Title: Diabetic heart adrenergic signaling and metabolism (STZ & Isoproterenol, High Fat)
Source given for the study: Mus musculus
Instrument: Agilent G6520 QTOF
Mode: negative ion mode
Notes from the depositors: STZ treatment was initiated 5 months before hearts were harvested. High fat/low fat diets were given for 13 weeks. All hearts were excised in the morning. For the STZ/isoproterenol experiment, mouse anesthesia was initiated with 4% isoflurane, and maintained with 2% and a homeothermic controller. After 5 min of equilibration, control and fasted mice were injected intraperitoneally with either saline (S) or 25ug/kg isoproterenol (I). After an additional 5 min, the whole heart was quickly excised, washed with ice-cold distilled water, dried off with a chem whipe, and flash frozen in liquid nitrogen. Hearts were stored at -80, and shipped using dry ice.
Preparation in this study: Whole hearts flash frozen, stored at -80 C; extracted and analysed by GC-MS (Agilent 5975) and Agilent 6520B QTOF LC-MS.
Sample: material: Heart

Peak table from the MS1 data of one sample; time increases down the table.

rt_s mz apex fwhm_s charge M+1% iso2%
1662 588.959 8.2e2 13 - - -
1662 699.386 7.2e2 8 - - -
1662 195.035 7.0e2 21 - - -
1663 208.073 1.3e3 62 - - -
1663 435.279 9.5e2 7 - - -
1663 338.898 8.2e2 11 - - -
1664 345.087 8.7e2 19 - - -
1664 289.914 7.3e2 25 - - -
1665 350.862 1.1e3 57 - - -
1665 473.281 9.3e2 7 - - -
1665 276.935 8.7e2 26 - - -
1665 291.101 8.6e2 14 - - -
1666 381.235 1.2e3 12 - - -
1666 635.353 1.0e3 32 - - -
1666 268.904 1.0e3 53 - - -
1666 481.177 9.0e2 13 - - -
1666 425.259 8.0e2 10 - - -
1666 297.825 7.8e2 32 - - -
1666 517.290 7.3e2 5 - - -
1667 461.284 1.5e3 17 - - -
1667 463.278 1.1e3 29 - - -
1667 503.280 9.5e2 65 - - -
1667 513.301 8.1e2 30 - - -
1669 607.382 8.4e2 15 - - -
1669 302.932 7.7e2 46 - - -
1669 673.361 7.7e2 16 - - -
1670 284.267 8.7e2 19 - - -
1671 195.909 1.6e3 84 - - -
1671 330.923 1.2e3 17 - - -
1671 209.936 8.9e2 38 - - -
1671 445.247 7.7e2 7 - - -
1671 466.127 7.1e2 17 - - -
1672 938.996 9.3e2 234 - - -
1673 337.901 1.1e3 79 - - -
1673 446.251 1.1e3 22 - - -
1674 351.220 1.2e3 12 - - -
1674 280.982 7.5e2 18 - - -
1674 462.281 6.9e2 7 - - -
1675 214.914 1.6e3 10 - - -
1675 432.263 1.1e3 14 - - -
1675 515.287 7.9e2 18 - - -
1676 519.112 1.1e3 116 - - -
1676 395.251 9.2e2 13 - - -
1678 273.885 1.1e3 182 - - -
1678 274.057 9.3e2 20 - - -
1678 473.287 9.0e2 46 - - -
1678 318.884 8.0e2 11 - - -
1679 461.279 1.7e3 31 - - -
1679 136.890 1.0e3 10 - - -
1679 327.027 8.6e2 9 - - -
1679 480.974 7.8e2 59 - - -
1679 98.954 7.4e2 13 - - -
1681 176.900 1.8e3 53 - - -
1681 577.139 9.5e2 29 - - -
1681 579.143 7.8e2 32 - - -
1682 177.043 1.0e3 15 - - -
1682 380.903 7.6e2 20 - - -
1683 603.962 9.6e2 145 - - -
1683 589.180 7.4e2 11 - - -
1684 442.141 1.1e3 9 - - -
1686 487.282 1.4e3 7 1 47 -
1686 335.903 9.9e2 19 - - -
1686 159.847 9.2e2 43 - - -
1686 539.146 9.0e2 17 - - -
1686 444.978 8.0e2 18 - - -
1686 316.885 7.3e2 10 - - -
1687 208.072 1.1e3 21 - - -
1687 448.271 8.3e2 8 - - -
1688 330.925 8.7e2 14 - - -
1689 339.200 8.7e2 22 - - -
1689 501.273 7.6e2 11 - - -
1689 269.248 7.5e2 24 - - -
1689 409.252 7.2e2 28 - - -
1690 195.910 1.2e3 21 - - -
1690 274.884 1.1e3 96 - - -
1690 463.285 1.1e3 15 - - -
1690 249.040 9.5e2 23 - - -
1690 335.906 8.7e2 23 - - -
1690 338.901 8.2e2 9 - - -
1692 195.031 9.3e2 33 - - -
1692 345.088 7.6e2 12 - - -
1692 448.265 7.6e2 11 - - -
1693 589.171 1.0e3 21 - - -
1693 311.170 9.7e2 135 - - -
1693 253.019 7.4e2 10 - - -
1694 368.249 8.2e2 40 - - -
1695 214.916 1.5e3 106 - - -
1695 553.197 9.7e2 14 - - -
1695 327.026 7.7e2 9 - - -
1696 318.148 8.5e2 47 - - -
1697 396.869 1.2e3 17 - - -
1697 517.282 8.3e2 25 - - -
1697 318.153 8.0e2 37 - - -
1698 447.274 1.2e3 11 - - -
1698 442.137 1.1e3 41 - - -
1698 515.283 8.1e2 29 - - -
1699 265.150 1.7e3 23 - - -
1699 432.269 8.3e2 7 - - -
1702 271.103 1.6e3 30 - - -
1702 369.244 1.1e3 58 - - -
